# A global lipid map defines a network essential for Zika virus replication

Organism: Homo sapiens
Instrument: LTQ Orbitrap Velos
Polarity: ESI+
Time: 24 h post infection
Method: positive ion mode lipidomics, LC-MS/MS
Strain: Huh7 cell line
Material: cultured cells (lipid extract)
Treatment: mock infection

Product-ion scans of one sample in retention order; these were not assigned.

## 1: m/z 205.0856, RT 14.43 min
Large, >30%: m/z 152.1075 164.9207 178.9607 200.0584 205.0882
Medium, 10-30%: m/z 109.8593 194.9263

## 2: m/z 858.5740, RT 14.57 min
Large, >30%: m/z 282.9656 598.4706 673.5360 858.5816
Medium, 10-30%: m/z 506.0582 576.4425 699.6730 771.5040 773.4216 774.4041 776.3450 800.8046 815.8148
Small, <10%: m/z 284.0882 361.2630 496.2825 505.4105 508.1748 743.9219 798.2821 799.6030 829.5298

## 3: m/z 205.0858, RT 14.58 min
Large, >30%: m/z 131.1173 150.9165 162.1281 164.9207 178.9595
Medium, 10-30%: m/z 165.0878

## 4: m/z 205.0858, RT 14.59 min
Large, >30%: m/z 149.0949
Medium, 10-30%: m/z 145.0272 146.9930
Small, <10%: m/z 164.0099

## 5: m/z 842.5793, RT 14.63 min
Large, >30%: m/z 437.2631 463.3353 511.2667 512.3416 599.6187 657.6066 757.1555 760.3622 761.4146 781.8068 782.6375 784.5927 824.6035
Medium, 10-30%: m/z 485.4413 486.3340 489.2748 586.1711 662.3591 699.4283 723.8011 758.2576 774.6479

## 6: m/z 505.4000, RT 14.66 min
Large, >30%: m/z 447.2002 487.3144 488.3159 496.8019
Medium, 10-30%: m/z 329.2105 330.2690 421.0185 431.8668 445.1288 446.3373 448.2087 465.1788 469.5030
Small, <10%: m/z 267.2882 282.0940 420.0273 423.0540 435.2911 437.1164 459.1143 461.4465 478.4261

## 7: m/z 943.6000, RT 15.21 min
Large, >30%: m/z 625.5096 639.1785
Medium, 10-30%: m/z 319.0762 638.2443 701.4535
Small, <10%: m/z 478.1816 637.3173 661.3516 683.2690 882.5207 883.4675 885.4424 925.1116 926.6841

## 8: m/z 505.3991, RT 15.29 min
Large, >30%: m/z 487.4102 496.8683
Medium, 10-30%: m/z 251.2075 281.0509 304.1245 309.0940 361.0078 391.4362 397.4263 404.3727 420.2556 427.3999 445.3381 447.1323 447.7859 463.4265 475.8550 479.3057
Small, <10%: m/z 353.2383 415.1269 441.1620 488.3597

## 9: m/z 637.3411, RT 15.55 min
Large, >30%: m/z 375.0740 431.1573
Medium, 10-30%: m/z 367.1756
Small, <10%: m/z 311.1042 337.1520 353.1760 385.1865 417.1492

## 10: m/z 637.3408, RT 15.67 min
Large, >30%: m/z 375.1007 431.1660
Medium, 10-30%: m/z 367.2766 637.3392
Small, <10%: m/z 311.2173 353.2567 385.1929 581.2712

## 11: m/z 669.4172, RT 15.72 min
Large, >30%: m/z 308.3114 309.2234 362.2833
Medium, 10-30%: m/z 361.3647 611.5557 651.4456

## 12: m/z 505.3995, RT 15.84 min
Large, >30%: m/z 487.3429 488.3507 497.3098
Medium, 10-30%: m/z 177.1396 257.2029 258.3230 282.3452 306.9247 330.3867 401.0262 407.4289 420.0439 427.7912 445.4708 446.2281 448.1949 449.3623 463.4197 465.1838 476.2904
Small, <10%: m/z 429.9442 434.1763

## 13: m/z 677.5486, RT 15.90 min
Large, >30%: m/z 184.0732 185.0769
Medium, 10-30%: m/z 186.0776

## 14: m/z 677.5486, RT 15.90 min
Large, >30%: m/z 184.0251
Medium, 10-30%: m/z 185.0624 186.0311 659.5193

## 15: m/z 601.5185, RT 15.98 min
Large, >30%: m/z 313.2542 339.2781 345.2686
Medium, 10-30%: m/z 135.0953 177.1275 239.2036 271.1957 289.2593 327.2637 527.4929
Small, <10%: m/z 145.0732 159.1455 175.0956 187.0947 189.0996 203.1217 245.2312 247.1512 263.2288 265.2833 319.2697 365.2644

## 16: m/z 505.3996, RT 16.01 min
Large, >30%: m/z 329.2235 445.5091 487.3397 488.2652 497.4345
Medium, 10-30%: m/z 174.1443 238.1630 251.0304 264.2291 268.2028 272.3389 326.3211 364.2644 375.0369 399.1903 407.7627 411.0283 418.8376 459.5029 463.1067 496.7446
Small, <10%: m/z 460.4144

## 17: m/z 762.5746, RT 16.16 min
Large, >30%: m/z 184.0733 577.5093
Medium, 10-30%: m/z 476.3123 621.4849
Small, <10%: m/z 121.9237 160.8259 191.0570 232.8596 264.7285 318.2904 337.2776 450.3030 463.8810 487.7617 530.9212 550.3330 575.4959 576.5005

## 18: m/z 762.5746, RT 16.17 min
Large, >30%: m/z 577.4824 704.4830
Medium, 10-30%: m/z 621.4525
Small, <10%: m/z 575.4777 576.5443 732.8970

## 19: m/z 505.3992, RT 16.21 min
Large, >30%: m/z 371.0369 487.4804 488.4689 497.3619
Medium, 10-30%: m/z 423.2669 434.5044 445.3418 447.2249 474.2663
Small, <10%: m/z 267.3270 329.2856 331.3559 341.8065 347.1964 354.9528 368.3259 427.3708 431.2120 457.7600 475.7033 477.5645 485.5047

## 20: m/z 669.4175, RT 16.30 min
Large, >30%: m/z 571.5433 611.3505
Medium, 10-30%: m/z 545.4957 549.4406
Small, <10%: m/z 543.7095 651.6234

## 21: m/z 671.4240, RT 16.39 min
Large, >30%: m/z 572.5563 573.5215 612.3039 613.3911
Medium, 10-30%: m/z 530.6013 550.6042 627.4816 653.5661
Small, <10%: m/z 419.4333 551.6722 556.4709 571.7740 592.3788 611.0969 614.1749 654.8227

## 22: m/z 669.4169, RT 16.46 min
Large, >30%: m/z 571.4432 611.3733
Medium, 10-30%: m/z 549.6207
Small, <10%: m/z 283.2233

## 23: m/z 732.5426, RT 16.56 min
Large, >30%: m/z 184.0190
Medium, 10-30%: m/z 185.0108 186.0107

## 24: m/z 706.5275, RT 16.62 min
Large, >30%: m/z 184.0733
Medium, 10-30%: m/z 185.0769 186.0775

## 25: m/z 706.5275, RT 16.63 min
Large, >30%: m/z 184.0640
Medium, 10-30%: m/z 185.0700 186.0773
Small, <10%: m/z 706.5347

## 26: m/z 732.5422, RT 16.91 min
Large, >30%: m/z 184.0409
Medium, 10-30%: m/z 185.0348 186.0182

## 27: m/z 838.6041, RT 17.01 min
Large, >30%: m/z 653.5871
Medium, 10-30%: m/z 652.6337 780.5818
Small, <10%: m/z 651.5612 697.5049

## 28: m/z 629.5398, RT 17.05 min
Large, >30%: m/z 341.2811 342.2539 343.2299
Small, <10%: m/z 269.1868 270.1633

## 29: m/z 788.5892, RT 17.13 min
Large, >30%: m/z 603.5704 730.5966
Medium, 10-30%: m/z 647.5557

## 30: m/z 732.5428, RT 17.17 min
Large, >30%: m/z 184.0385 185.0157
Medium, 10-30%: m/z 186.0169
